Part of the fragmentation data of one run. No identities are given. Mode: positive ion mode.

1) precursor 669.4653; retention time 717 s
- STRONG, > 20 %: 226.957 / 417.272 / 665.964 / 666.213 / 666.455 / 666.714 / 666.948 / 667.202 / 667.451 / 667.703

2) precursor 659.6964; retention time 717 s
- STRONG, > 20 %: 656.193 / 656.445 / 656.696 / 659.697
- WEAK, ≤ 20 %: 117.096 / 453.298 / 496.337 / 525.354 / 645.185 / 656.950

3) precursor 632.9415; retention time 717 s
- STRONG, > 20 %: 158.970 / 226.958 / 380.247 / 409.277 / 438.290 / 467.311 / 490.318 / 496.336 / 519.340 / 631.404

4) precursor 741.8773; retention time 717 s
- STRONG, > 20 %: 409.271 / 438.292 / 447.295 / 467.314 / 496.335 / 505.337 / 525.355 / 554.375 / 679.464 / 737.508

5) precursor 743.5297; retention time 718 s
- STRONG, > 20 %: 380.249 / 409.270 / 438.291 / 447.295 / 467.311 / 496.332 / 525.354 / 621.418 / 679.461 / 737.505

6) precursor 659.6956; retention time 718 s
- STRONG, > 20 %: 659.696
- WEAK, ≤ 20 %: 226.954 / 388.247 / 475.310 / 569.379 / 645.186 / 656.189 / 656.444 / 656.688 / 656.942

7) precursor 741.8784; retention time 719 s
- STRONG, > 20 %: 380.249 / 409.271 / 438.291 / 447.294 / 467.312 / 496.334 / 505.335 / 525.353 / 679.461 / 737.503

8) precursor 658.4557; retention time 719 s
- STRONG, > 20 %: 226.957 / 511.335 / 525.359 / 655.945 / 656.191 / 656.441 / 656.692
- WEAK, ≤ 20 %: 467.310 / 526.339 / 555.360

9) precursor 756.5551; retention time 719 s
- STRONG, > 20 %: 402.263 / 409.271 / 431.283 / 438.291 / 460.304 / 467.313 / 489.323 / 496.332 / 518.344 / 737.504

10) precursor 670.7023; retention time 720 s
- STRONG, > 20 %: 670.701
- WEAK, ≤ 20 %: 133.090 / 460.302 / 467.313 / 482.315 / 496.329 / 519.335 / 583.398 / 584.386 / 667.442

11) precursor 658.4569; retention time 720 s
- STRONG, > 20 %: 117.095 / 438.291 / 446.286 / 453.296 / 511.342 / 526.346 / 655.938 / 656.190 / 656.439 / 656.688

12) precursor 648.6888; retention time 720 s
- STRONG, > 20 %: 645.183 / 645.435 / 645.691 / 648.688
- WEAK, ≤ 20 %: 117.097 / 409.272 / 634.178 / 644.935 / 645.940 / 646.426

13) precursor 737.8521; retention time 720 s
- STRONG, > 20 %: 117.096 / 389.253 / 409.269 / 438.290 / 447.293 / 467.312 / 496.332 / 505.336 / 563.377 / 679.460

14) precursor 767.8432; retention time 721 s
- STRONG, > 20 %: 744.847 / 745.181 / 745.515 / 745.849
- WEAK, ≤ 20 %: 226.957 / 746.188 / 764.188 / 764.524 / 764.863 / 765.194

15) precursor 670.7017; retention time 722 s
- STRONG, > 20 %: 670.703
- WEAK, ≤ 20 %: 117.096 / 395.253 / 453.297 / 496.827 / 504.328 / 505.330 / 511.343 / 525.349 / 562.371

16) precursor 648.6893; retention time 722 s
- STRONG, > 20 %: 645.435 / 648.690
- WEAK, ≤ 20 %: 117.096 / 518.350 / 525.856 / 591.391 / 634.429 / 645.181 / 645.691 / 645.935

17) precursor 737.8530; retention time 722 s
- STRONG, > 20 %: 117.096 / 175.137 / 380.249 / 389.254 / 438.292 / 447.295 / 467.313 / 496.332 / 505.337 / 563.378

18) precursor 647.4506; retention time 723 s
- STRONG, > 20 %: 644.931 / 645.184 / 645.437 / 645.687
- WEAK, ≤ 20 %: 408.261 / 424.274 / 438.290 / 447.294 / 467.312 / 645.934

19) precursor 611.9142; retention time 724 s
- STRONG, > 20 %: 611.913
- WEAK, ≤ 20 %: 158.972 / 216.927 / 313.201 / 446.793 / 467.309 / 467.813 / 475.309 / 496.331 / 505.335

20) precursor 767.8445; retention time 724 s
- STRONG, > 20 %: 744.850 / 745.184 / 745.519 / 745.853 / 764.193 / 764.530 / 764.863
- WEAK, ≤ 20 %: 746.188 / 765.199 / 765.531

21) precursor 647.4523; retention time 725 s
- STRONG, > 20 %: 409.268 / 438.285 / 447.298 / 467.307 / 496.335 / 554.378 / 644.935 / 645.189 / 645.440 / 645.687

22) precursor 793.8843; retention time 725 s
- STRONG, > 20 %: 793.883
- WEAK, ≤ 20 %: 117.097 / 175.138 / 438.295 / 467.313 / 482.317 / 496.336 / 744.848 / 745.182 / 745.519

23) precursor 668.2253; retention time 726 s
- STRONG, > 20 %: 226.956 / 380.252 / 447.291 / 460.306 / 496.333 / 648.690 / 648.941 / 665.953 / 666.210 / 666.461

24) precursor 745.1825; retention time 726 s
- STRONG, > 20 %: 745.183
- WEAK, ≤ 20 %: 389.254 / 409.271 / 438.292 / 447.295 / 467.313 / 496.332 / 525.354 / 679.463 / 737.503

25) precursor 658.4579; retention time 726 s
- STRONG, > 20 %: 117.096 / 380.251 / 409.273 / 432.279 / 438.294 / 453.297 / 460.304 / 496.330 / 554.372 / 583.397

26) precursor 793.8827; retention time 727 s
- STRONG, > 20 %: 793.881
- WEAK, ≤ 20 %: 117.097 / 175.138 / 438.293 / 453.298 / 482.320 / 540.360 / 744.846 / 745.184 / 745.517

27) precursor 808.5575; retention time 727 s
- STRONG, > 20 %: 808.558
- WEAK, ≤ 20 %: 117.096 / 417.268 / 438.292 / 446.288 / 467.315 / 475.307 / 504.331 / 533.349 / 563.376

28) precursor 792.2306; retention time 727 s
- STRONG, > 20 %: 117.097 / 175.137 / 424.275 / 438.290 / 453.298 / 467.313 / 737.505 / 744.849 / 745.185 / 745.521

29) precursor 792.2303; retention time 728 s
- STRONG, > 20 %: 117.096 / 175.138 / 438.293 / 453.297 / 511.339 / 679.462 / 737.502 / 744.847 / 745.184 / 745.519

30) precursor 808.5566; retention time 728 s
- STRONG, > 20 %: 808.557
- WEAK, ≤ 20 %: 117.097 / 389.255 / 417.267 / 438.290 / 467.314 / 475.313 / 496.333 / 504.331 / 795.544

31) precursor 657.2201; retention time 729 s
- STRONG, > 20 %: 117.097 / 409.269 / 438.294 / 446.287 / 467.309 / 496.332 / 504.329 / 525.349 / 554.374 / 583.397

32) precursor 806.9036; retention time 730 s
- STRONG, > 20 %: 117.096 / 175.137 / 467.310 / 475.310 / 504.328 / 505.338 / 525.354 / 679.460 / 737.504 / 795.545

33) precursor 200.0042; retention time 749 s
- STRONG, > 20 %: 140.967 / 158.977 / 174.993 / 176.989 / 194.999
- WEAK, ≤ 20 %: 116.979 / 156.982 / 158.935 / 160.975 / 168.977

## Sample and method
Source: Mus musculus
Instrument: impact
Treatment: uninfected control
Extract: 50% methanol
Material: feces
Health: healthy
Method: LC-MS C18 positive ESI, maXis Impact
Latitude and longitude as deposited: 32.84 N, 117.26 W
Infection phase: post
Time: day 7 post-infection
Tags: Chagas, fecal, Trypanosoma cruzi
